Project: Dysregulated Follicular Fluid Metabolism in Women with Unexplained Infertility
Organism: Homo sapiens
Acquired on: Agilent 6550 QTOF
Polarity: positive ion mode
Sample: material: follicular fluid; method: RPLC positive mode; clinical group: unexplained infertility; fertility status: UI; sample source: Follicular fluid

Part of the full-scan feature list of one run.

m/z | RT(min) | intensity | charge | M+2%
181.9831 | 21.46 | 2.9e2 | - | -
486.6260 | 21.46 | 2.7e2 | - | -
126.0539 | 21.48 | 7.1e2 | - | -
131.9828 | 21.48 | 5.9e2 | - | -
175.1113 | 21.48 | 4.7e2 | - | -
212.0679 | 21.48 | 4.2e2 | - | -
126.0888 | 21.48 | 4.1e2 | - | -
259.1099 | 21.48 | 3.8e2 | - | -
370.7100 | 21.48 | 3.7e2 | - | -
175.1449 | 21.48 | 3.0e2 | - | -
235.0699 | 21.50 | 6.6e2 | - | -
241.0449 | 21.50 | 5.3e2 | - | -
198.0507 | 21.50 | 5.1e2 | - | -
174.0710 | 21.50 | 5.0e2 | - | -
157.9719 | 21.50 | 4.0e2 | - | -
122.0944 | 21.51 | 5.1e2 | - | -
301.9624 | 21.51 | 3.7e2 | - | -
510.8328 | 21.51 | 3.4e2 | - | -
313.2109 | 21.51 | 2.8e2 | - | -
170.0462 | 21.53 | 6.2e2 | - | -
134.0580 | 21.53 | 5.3e2 | - | -
101.0581 | 21.53 | 4.7e2 | - | -
140.9872 | 21.53 | 4.4e2 | - | -
227.1965 | 21.53 | 4.1e2 | - | -
334.9442 | 21.53 | 3.8e2 | - | -
207.0593 | 21.53 | 3.6e2 | - | -
142.0833 | 21.53 | 3.5e2 | - | -
194.0078 | 21.55 | 5.3e2 | - | -
203.0486 | 21.55 | 5.1e2 | - | -
225.1442 | 21.55 | 4.8e2 | - | -
518.4853 | 21.55 | 4.7e2 | - | -
149.0345 | 21.59 | 5.8e2 | - | -
191.1023 | 21.59 | 5.3e2 | - | -
165.1239 | 21.59 | 5.0e2 | - | -
170.9903 | 21.59 | 4.9e2 | - | -
100.5308 | 21.59 | 4.8e2 | - | -
235.0915 | 21.59 | 4.4e2 | - | -
542.5845 | 21.59 | 3.8e2 | - | -
536.5698 | 21.59 | 3.4e2 | - | -
281.0891 | 21.59 | 3.3e2 | - | -
310.3048 | 21.59 | 3.0e2 | - | -
197.0757 | 21.65 | 5.9e2 | - | -
128.5563 | 21.65 | 5.4e2 | - | -
129.5512 | 21.65 | 4.2e2 | - | -
136.9285 | 21.65 | 4.0e2 | - | -
170.0189 | 21.65 | 4.0e2 | - | -
663.4442 | 21.65 | 2.7e2 | - | -
122.0461 | 21.67 | 8.0e2 | - | -
200.9992 | 21.67 | 5.2e2 | - | -
102.9460 | 21.67 | 4.6e2 | - | -
233.1127 | 21.67 | 4.3e2 | - | -
314.7716 | 21.67 | 3.0e2 | - | -
145.0332 | 21.68 | 5.8e2 | - | -
335.0347 | 21.68 | 4.7e2 | - | -
161.0929 | 21.68 | 4.3e2 | - | -
160.0934 | 21.68 | 4.1e2 | - | -
156.5758 | 21.68 | 4.0e2 | - | -
163.1094 | 21.68 | 3.9e2 | - | -
257.2633 | 21.68 | 3.9e2 | - | -
255.2284 | 21.68 | 3.7e2 | - | -
234.0755 | 21.68 | 3.7e2 | - | -
230.0961 | 21.68 | 3.1e2 | - | -
482.6298 | 21.68 | 3.1e2 | - | -
120.0865 | 21.70 | 8.0e2 | - | -
193.0787 | 21.70 | 6.6e2 | - | -
178.9917 | 21.70 | 5.3e2 | - | -
144.0602 | 21.70 | 4.9e2 | - | -
208.9815 | 21.70 | 4.9e2 | - | -
159.0162 | 21.70 | 3.5e2 | - | -
154.1293 | 21.70 | 3.4e2 | - | -
140.9911 | 21.70 | 3.2e2 | - | -
146.0721 | 21.72 | 7.0e2 | - | -
146.0882 | 21.72 | 5.3e2 | - | -
223.1288 | 21.72 | 5.2e2 | - | -
132.1187 | 21.72 | 4.9e2 | - | -
259.0818 | 21.72 | 4.8e2 | - | -
166.0835 | 21.72 | 4.5e2 | - | -
312.7684 | 21.72 | 3.0e2 | - | -
167.1398 | 21.73 | 5.6e2 | - | -
146.0241 | 21.73 | 4.5e2 | - | -
148.0018 | 21.73 | 3.7e2 | - | -
521.5054 | 21.73 | 3.5e2 | - | -
312.3209 | 21.73 | 3.3e2 | - | -
175.1082 | 21.73 | 3.3e2 | - | -
153.0625 | 21.75 | 7.6e2 | - | -
114.0596 | 21.75 | 7.6e2 | - | -
193.0455 | 21.75 | 6.3e2 | - | -
251.0857 | 21.75 | 5.8e2 | - | -
171.9789 | 21.75 | 3.7e2 | - | -
622.0207 | 21.75 | 3.7e2 | - | -
131.0489 | 21.75 | 3.5e2 | - | -
173.0093 | 21.83 | 8.5e2 | - | -
259.0530 | 21.83 | 5.5e2 | - | -
149.1298 | 21.83 | 5.3e2 | - | -
189.0682 | 21.83 | 5.3e2 | - | -
195.0036 | 21.83 | 5.1e2 | - | -
178.1048 | 21.83 | 5.0e2 | - | -
340.3518 | 21.83 | 4.1e2 | - | -
157.0496 | 21.87 | 8.3e2 | - | -
150.0552 | 21.87 | 6.6e2 | - | -
195.1332 | 21.89 | 9.4e2 | - | -
103.9536 | 21.89 | 5.3e2 | - | -
214.0734 | 21.89 | 4.8e2 | - | -
133.0615 | 21.89 | 4.8e2 | - | -
326.9579 | 21.89 | 4.4e2 | - | -
164.0679 | 21.89 | 4.4e2 | - | -
182.0773 | 21.89 | 3.8e2 | - | -
249.9784 | 21.89 | 3.1e2 | - | -
120.0892 | 21.90 | 6.9e2 | - | -
216.0600 | 21.90 | 5.4e2 | - | -
156.0092 | 21.90 | 5.2e2 | - | -
102.0111 | 21.90 | 4.0e2 | - | -
244.8658 | 21.90 | 3.8e2 | - | -
188.0654 | 21.92 | 8.3e2 | - | -
203.0428 | 21.92 | 6.0e2 | - | -
254.0835 | 21.92 | 4.1e2 | - | -
213.0700 | 21.92 | 4.0e2 | - | -
229.0656 | 21.94 | 5.1e2 | - | -
219.1122 | 21.94 | 4.7e2 | - | -
156.5747 | 21.94 | 4.5e2 | - | -
281.0880 | 21.94 | 4.1e2 | - | -
195.0974 | 21.95 | 6.1e2 | - | -
101.0252 | 21.95 | 5.8e2 | - | -
164.0422 | 21.95 | 4.3e2 | - | -
188.0875 | 21.95 | 4.3e2 | - | -
227.0762 | 21.95 | 4.2e2 | - | -
184.9847 | 21.95 | 3.8e2 | - | -
170.0196 | 21.95 | 3.7e2 | - | -
282.0788 | 22.02 | 6.0e2 | - | -
142.0835 | 22.02 | 5.0e2 | - | -
227.1967 | 22.02 | 4.3e2 | - | -
206.0981 | 22.02 | 4.3e2 | - | -
248.9817 | 22.02 | 3.9e2 | - | -
194.0792 | 22.02 | 3.9e2 | - | -
212.0666 | 22.02 | 3.3e2 | - | -
189.0175 | 22.07 | 1.1e3 | - | -
214.0126 | 22.07 | 5.9e2 | - | -
237.1076 | 22.07 | 4.5e2 | - | -
320.9675 | 22.07 | 2.8e2 | - | -
362.8586 | 22.07 | 2.7e2 | - | -
129.9688 | 22.08 | 6.8e2 | - | -
166.0835 | 22.08 | 5.0e2 | - | -
233.1124 | 22.08 | 4.5e2 | - | -
114.9644 | 22.08 | 4.3e2 | - | -
352.9553 | 22.08 | 3.6e2 | - | -
154.0840 | 22.08 | 3.1e2 | - | -
150.0530 | 22.10 | 6.2e2 | - | -
251.0874 | 22.10 | 4.1e2 | - | -
211.1294 | 22.10 | 3.8e2 | - | -
195.1332 | 22.12 | 9.6e2 | - | -
201.0980 | 22.12 | 6.5e2 | - | -
231.0485 | 22.12 | 5.9e2 | - | -
135.9646 | 22.12 | 5.0e2 | - | -
167.0101 | 22.12 | 3.8e2 | - | -
362.6954 | 22.12 | 3.6e2 | - | -
171.0580 | 22.13 | 7.4e2 | - | -
235.0697 | 22.13 | 6.1e2 | - | -
150.0876 | 22.13 | 5.4e2 | - | -
177.1247 | 22.13 | 4.6e2 | - | -
183.9109 | 22.13 | 4.4e2 | - | -
418.6563 | 22.15 | 4.8e2 | - | -
196.0633 | 22.15 | 4.8e2 | - | -
126.0897 | 22.15 | 3.7e2 | - | -
167.1398 | 22.15 | 3.4e2 | - | -
310.3062 | 22.15 | 3.2e2 | - | -
293.2051 | 22.15 | 3.2e2 | - | -
169.0139 | 22.15 | 2.8e2 | - | -
225.1444 | 22.20 | 4.8e2 | - | -
358.9506 | 22.20 | 2.5e2 | - | -
259.0492 | 22.24 | 6.5e2 | - | -
229.0633 | 22.24 | 6.0e2 | - | -
241.9513 | 22.24 | 4.0e2 | - | -
215.0144 | 22.24 | 2.9e2 | - | -
156.0992 | 22.28 | 5.1e2 | - | -
129.5518 | 22.28 | 4.7e2 | - | -
236.0696 | 22.28 | 4.7e2 | - | -
102.0112 | 22.28 | 4.3e2 | - | -
149.9402 | 22.28 | 4.3e2 | - | -
223.0909 | 22.28 | 4.2e2 | - | -
252.7972 | 22.28 | 4.1e2 | - | -
542.5849 | 22.28 | 3.9e2 | - | -
187.0010 | 22.30 | 8.3e2 | - | -
138.0222 | 22.30 | 7.7e2 | - | -
214.0743 | 22.30 | 4.4e2 | - | -
255.1546 | 22.30 | 3.7e2 | - | -
234.0732 | 22.30 | 2.8e2 | - | -
172.0052 | 22.31 | 2.5e3 | - | -
114.0594 | 22.31 | 1.0e3 | - | -
205.0437 | 22.31 | 4.4e2 | - | -
297.9958 | 22.31 | 4.2e2 | - | -
224.1239 | 22.31 | 4.1e2 | - | -
248.9781 | 22.31 | 3.7e2 | - | -
259.1108 | 22.31 | 3.5e2 | - | -
536.5678 | 22.31 | 3.4e2 | - | -
199.9739 | 22.31 | 3.1e2 | - | -
144.9792 | 22.33 | 7.1e2 | - | -
235.0732 | 22.33 | 6.4e2 | - | -
160.0018 | 22.33 | 4.5e2 | - | -
131.9865 | 22.33 | 4.5e2 | - | -
197.1140 | 22.33 | 3.9e2 | - | -
